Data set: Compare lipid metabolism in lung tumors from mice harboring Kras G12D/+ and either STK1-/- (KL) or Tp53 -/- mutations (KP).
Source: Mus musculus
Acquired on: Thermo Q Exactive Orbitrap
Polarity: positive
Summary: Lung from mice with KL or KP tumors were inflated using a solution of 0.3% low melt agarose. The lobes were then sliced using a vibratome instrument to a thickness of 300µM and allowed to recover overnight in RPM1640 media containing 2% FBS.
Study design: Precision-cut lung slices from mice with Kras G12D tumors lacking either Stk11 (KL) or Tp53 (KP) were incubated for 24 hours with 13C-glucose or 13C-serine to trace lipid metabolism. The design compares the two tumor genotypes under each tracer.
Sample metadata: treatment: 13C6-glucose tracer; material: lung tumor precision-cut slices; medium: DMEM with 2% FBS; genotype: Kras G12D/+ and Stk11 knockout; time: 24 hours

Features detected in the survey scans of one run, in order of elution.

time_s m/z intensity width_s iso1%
642 574.571 1.2e6 6 52
642 576.577 1.1e6 5 60
642 1463.977 9.2e5 4 93
642 752.573 8.6e5 6 -
642 687.527 6.5e5 7 69
642 566.544 4.3e6 6 25
642 562.530 3.5e6 6 -
642 741.537 2.2e6 6 36
642 1441.994 1.8e6 5 77
642 558.517 1.2e6 6 -
642 578.584 1.1e6 5 40
642 559.520 1.0e6 6 -
642 844.579 9.0e5 10 -
642 757.589 7.2e5 6 -
643 744.547 6.0e6 6 38
643 564.537 4.5e6 6 47
643 560.524 2.2e6 6 -
643 822.563 2.0e6 7 52
643 568.550 1.8e6 6 26
643 561.527 1.8e6 6 -
643 724.510 1.6e6 5 43
643 1604.026 1.4e6 3 88
643 750.506 1.1e6 6 42
643 739.560 9.5e5 4 48
643 827.550 8.6e5 13 34
643 580.591 8.0e5 5 -
643 572.564 7.5e5 5 -
643 557.514 7.2e5 5 -
643 1448.015 7.1e5 5 80
643 838.559 5.0e6 10 57
643 875.788 4.6e6 52 -
643 821.532 3.7e6 6 48
643 785.510 3.3e6 6 52
643 905.513 3.2e6 5 49
643 628.518 1.7e6 8 -
643 758.593 1.2e6 6 47
643 1766.057 1.2e6 4 93
643 778.522 1.2e6 8 -
643 664.490 1.1e6 5 37
643 770.613 8.2e5 11 -
643 667.500 7.1e5 6 53
643 908.523 6.6e5 5 -
644 638.553 2.3e6 9 45
644 915.609 2.1e6 5 51
644 809.541 1.6e6 5 35
644 756.586 1.5e6 6 -
644 913.602 1.4e6 5 66
644 909.588 1.0e6 5 52
644 637.549 1.0e6 9 -
644 919.622 8.5e5 6 37
644 750.564 3.0e6 5 45
644 746.532 1.6e6 8 48
644 765.614 1.4e6 5 57
644 753.517 1.3e6 5 -
644 634.539 1.2e6 10 -
644 779.660 1.1e6 5 50
644 899.789 1.0e6 46 -
644 763.607 1.0e6 5 58
644 896.576 9.7e5 4 48
644 775.647 9.4e5 5 76
644 785.540 6.9e5 5 -
645 753.574 2.3e6 5 69
645 876.791 1.4e6 49 35
645 635.543 8.2e5 10 -
645 587.503 7.3e5 5 37
645 948.800 3.8e6 38 63
645 779.522 2.7e6 5 29
645 1718.057 1.8e6 5 108
645 797.532 1.6e6 4 42
645 814.559 1.4e6 4 -
645 761.511 1.2e6 5 34
645 1319.233 1.1e6 8 96
645 867.609 9.2e5 5 69
645 555.292 9.1e5 7 37
645 642.566 8.7e5 10 -
645 769.628 8.2e5 6 -
645 777.573 6.8e5 6 -
646 838.542 5.7e6 5 42
646 855.569 5.6e6 6 51
646 614.553 4.4e6 6 44
646 612.546 3.1e6 8 56
646 930.790 2.9e6 54 -
646 891.609 2.7e6 6 51
646 755.521 2.3e6 5 50
646 889.602 2.2e6 5 58
646 737.510 2.1e6 5 -
646 885.809 1.8e6 49 -
646 1742.057 1.7e6 4 85
646 618.566 1.7e6 5 -
646 610.539 1.6e6 11 -
646 885.587 1.5e6 5 47
646 634.480 1.3e6 5 44
646 923.779 1.1e6 18 -
646 709.530 9.2e5 6 -
646 878.596 8.0e5 4 -
646 609.536 7.7e5 12 -
646 688.489 7.1e5 5 -
646 865.601 6.8e5 5 80
646 739.549 6.4e5 4 -
646 729.516 4.0e6 5 43
646 616.560 3.8e6 8 36
646 774.563 2.8e6 16 56
646 881.514 2.6e6 5 51
646 944.769 2.6e6 36 69
646 874.583 2.1e6 5 59
646 715.550 1.9e6 5 35
646 773.532 1.9e6 4 38
646 872.576 1.8e6 4 60
646 888.574 1.7e6 4 54
646 711.536 1.6e6 5 43
646 853.538 1.5e6 4 61
646 770.532 1.4e6 6 59
646 857.514 1.4e6 6 56
646 895.622 1.3e6 5 24
646 882.754 1.3e6 40 -
646 868.563 1.3e6 5 56
646 611.543 1.3e6 9 -
646 848.576 9.0e5 5 63
646 767.595 7.7e5 5 -
646 773.615 7.0e5 7 62
646 737.541 6.8e5 5 -
646 583.508 6.6e5 5 43
646 871.547 6.6e5 4 -
647 1694.058 1.1e6 4 105
647 804.539 1.1e6 6 -
647 710.533 7.6e5 5 -
647 932.796 7.3e5 46 -
647 668.451 6.7e5 5 59
647 884.806 2.8e6 61 -
647 512.467 1.9e6 5 29
647 734.495 8.3e5 8 -
648 647.422 4.0e6 4 38
648 728.511 1.1e6 6 -
648 682.459 7.4e5 4 54
648 725.542 4.8e6 5 49
648 636.546 1.8e6 9 -
648 665.432 1.3e6 4 54
648 800.581 1.0e6 14 -
648 883.757 8.5e5 39 -
649 817.498 2.3e6 4 50
649 817.559 1.4e6 4 -
649 537.487 1.1e6 4 32
649 1654.041 8.1e5 3 80
649 737.582 7.7e5 6 69
649 834.617 7.4e5 3 -
649 733.569 7.3e5 4 -
649 641.563 6.8e5 9 -
649 801.536 5.2e6 5 43
649 826.591 1.1e6 8 74
649 824.580 9.2e5 12 66
649 1630.041 8.7e5 5 116
649 1590.024 8.1e5 3 94
649 735.575 7.1e5 5 -
650 830.603 1.8e6 5 47
650 909.548 1.6e6 6 56
650 828.595 1.4e6 5 70
650 828.563 8.1e5 4 -
650 1564.008 6.8e5 4 59
650 926.574 3.0e6 5 57
650 594.566 2.5e6 6 22
650 1548.046 2.3e6 5 74
650 1606.040 1.2e6 5 89
650 1541.012 7.0e5 6 -
651 777.536 6.0e6 6 40
651 590.553 5.8e6 6 45
651 592.560 5.7e6 6 27
651 1542.026 5.1e6 5 106
651 774.526 3.2e6 6 -
651 587.543 2.0e6 6 -
651 1566.025 1.5e6 5 90
651 802.591 9.5e5 6 78
651 1559.048 9.0e5 5 94
651 789.576 8.3e5 4 -
651 785.613 7.9e5 6 -
651 1657.059 7.6e5 7 87
651 652.528 6.5e5 11 -
651 1518.026 6.7e6 5 90
651 791.552 6.6e6 6 38
651 588.546 5.2e6 6 52
651 1500.046 3.6e6 5 77
651 1524.045 2.9e6 4 82
651 780.596 2.3e6 5 68
651 584.532 2.0e6 6 61
651 798.563 1.8e6 13 51
651 765.576 1.5e6 7 45
651 582.526 1.5e6 5 49
651 778.590 1.4e6 6 69
651 786.616 1.0e6 6 -
651 762.566 9.8e5 5 -
651 608.533 9.3e5 10 -
651 1528.054 8.0e5 4 -
651 785.473 8.0e5 4 -
652 782.603 2.7e6 6 55
652 793.498 2.0e6 8 50
652 784.551 1.3e6 4 -
652 808.610 1.2e6 5 -
652 776.583 1.2e6 4 69
652 804.596 1.2e6 5 63
652 1541.072 6.6e5 3 -
652 1637.071 6.5e5 8 115
